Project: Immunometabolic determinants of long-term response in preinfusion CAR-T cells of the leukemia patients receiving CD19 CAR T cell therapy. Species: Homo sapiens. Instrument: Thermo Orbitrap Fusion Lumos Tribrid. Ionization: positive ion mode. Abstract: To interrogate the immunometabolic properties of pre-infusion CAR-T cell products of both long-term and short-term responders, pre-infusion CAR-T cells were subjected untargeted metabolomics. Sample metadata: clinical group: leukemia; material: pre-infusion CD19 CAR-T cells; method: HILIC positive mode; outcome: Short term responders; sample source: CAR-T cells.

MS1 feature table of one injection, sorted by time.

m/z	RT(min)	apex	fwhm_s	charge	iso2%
165.1134	1.55	2.3e5	3	-	-
137.0821	1.55	2.1e5	7	-	-
126.0661	1.55	1.9e5	4	-	-
394.1544	1.55	1.8e5	26	-	-
166.0975	1.55	1.4e5	17	-	-
106.0651	1.55	9.8e4	16	-	-
81.0447	1.56	8.7e5	3	-	-
289.0072	1.56	1.5e5	17	-	-
202.0887	1.56	1.4e5	58	-	-
122.1010	1.56	9.2e4	7	-	-
113.1072	1.58	8.6e5	6	-	-
131.1630	1.58	8.6e5	4	-	-
114.0912	1.58	7.7e5	3	-	-
197.1172	1.58	1.1e5	33	-	-
225.1122	1.58	1.0e5	4	-	-
161.0960	1.58	9.6e4	34	-	-
223.1693	1.58	9.4e4	8	-	-
125.0960	1.59	1.1e5	27	-	-
295.1905	1.59	9.8e4	23	-	-
193.1223	1.60	1.3e5	113	-	-
202.1436	1.60	9.4e4	7	-	-
216.1342	1.61	1.7e5	19	-	-
230.1752	1.62	4.2e5	29	-	-
237.1487	1.62	9.5e4	21	-	-
114.0912	1.63	8.8e5	3	-	-
76.0392	1.63	2.2e5	15	-	-
336.2018	1.63	2.0e5	76	-	-
161.0821	1.63	1.9e5	16	-	-
188.0930	1.63	1.2e5	6	-	-
153.1023	1.63	1.2e5	89	-	-
135.0804	1.63	1.1e5	19	-	-
376.2330	1.63	1.1e5	87	-	-
100.0505	1.63	9.8e4	24	-	-
137.0821	1.64	2.2e5	7	-	-
190.1088	1.64	1.8e5	8	-	-
229.1195	1.64	1.4e5	7	-	-
204.1241	1.64	1.3e5	6	-	-
269.1384	1.64	1.1e5	76	-	-
213.1679	1.64	1.0e5	10	-	-
169.0859	1.65	2.1e5	50	-	-
178.1088	1.65	1.6e5	9	-	-
119.0604	1.66	2.4e5	20	-	-
214.9878	1.67	1.0e5	8	-	-
396.9789	1.67	1.0e5	27	-	-
185.0921	1.67	9.1e4	31	-	-
114.0913	1.67	9.0e5	3	-	-
124.0523	1.67	8.7e5	44	-	-
113.1072	1.67	8.4e5	4	-	-
115.0865	1.67	7.8e5	6	-	-
80.0494	1.67	7.7e5	72	-	-
212.1645	1.67	7.1e5	15	-	-
250.0253	1.67	4.7e5	103	-	-
211.9932	1.67	3.8e5	73	-	-
178.2851	1.67	3.2e5	4	-	-
230.0041	1.67	2.2e5	33	-	-
103.0865	1.67	1.9e5	57	-	-
196.1262	1.67	1.6e5	3	-	-
206.1389	1.67	1.4e5	27	-	-
184.1697	1.67	1.2e5	24	-	-
272.1857	1.67	1.1e5	53	-	-
238.1803	1.67	1.1e5	7	-	-
137.0457	1.67	1.1e5	25	-	-
218.0925	1.67	1.1e5	21	-	-
327.0082	1.67	1.1e5	27	-	-
316.1757	1.67	1.0e5	25	-	-
126.0549	1.67	9.7e4	10	-	-
295.1905	1.67	9.5e4	45	-	-
355.9527	1.67	9.2e4	6	-	-
227.1756	1.68	3.9e5	24	-	-
288.0391	1.68	1.9e5	10	-	-
151.0866	1.68	1.7e5	64	-	-
275.0946	1.68	1.3e5	149	-	-
320.2069	1.68	1.3e5	21	-	-
90.0549	1.68	1.2e5	16	-	-
93.0699	1.68	1.0e5	13	-	-
315.0500	1.68	9.9e4	4	-	-
207.1379	1.69	1.0e5	20	-	-
676.5466	1.69	1.0e5	8	-	-
787.6038	1.69	1.0e5	5	-	-
157.1699	1.69	9.8e4	15	-	-
721.5063	1.69	9.3e4	6	-	-
101.0709	1.70	9.8e5	9	-	-
110.0712	1.70	7.5e5	7	-	-
140.0818	1.70	5.6e5	3	-	-
163.0978	1.70	5.5e5	18	-	-
122.0714	1.70	4.9e5	8	-	-
167.0928	1.70	1.6e5	5	-	-
154.0975	1.70	1.3e5	19	-	-
304.1757	1.70	1.2e5	51	-	-
142.0975	1.70	1.2e5	22	-	-
155.1067	1.70	1.2e5	90	-	-
269.1748	1.70	1.1e5	51	-	-
180.9817	1.70	1.1e5	3	-	-
241.1189	1.70	9.8e4	14	-	-
152.0819	1.70	9.5e4	8	-	-
86.0838	1.71	2.1e5	6	-	-
123.0609	1.71	2.1e5	3	-	-
179.0928	1.71	1.6e5	7	-	-
119.0815	1.71	1.2e5	7	-	-
114.0912	1.72	7.9e5	2	1	-
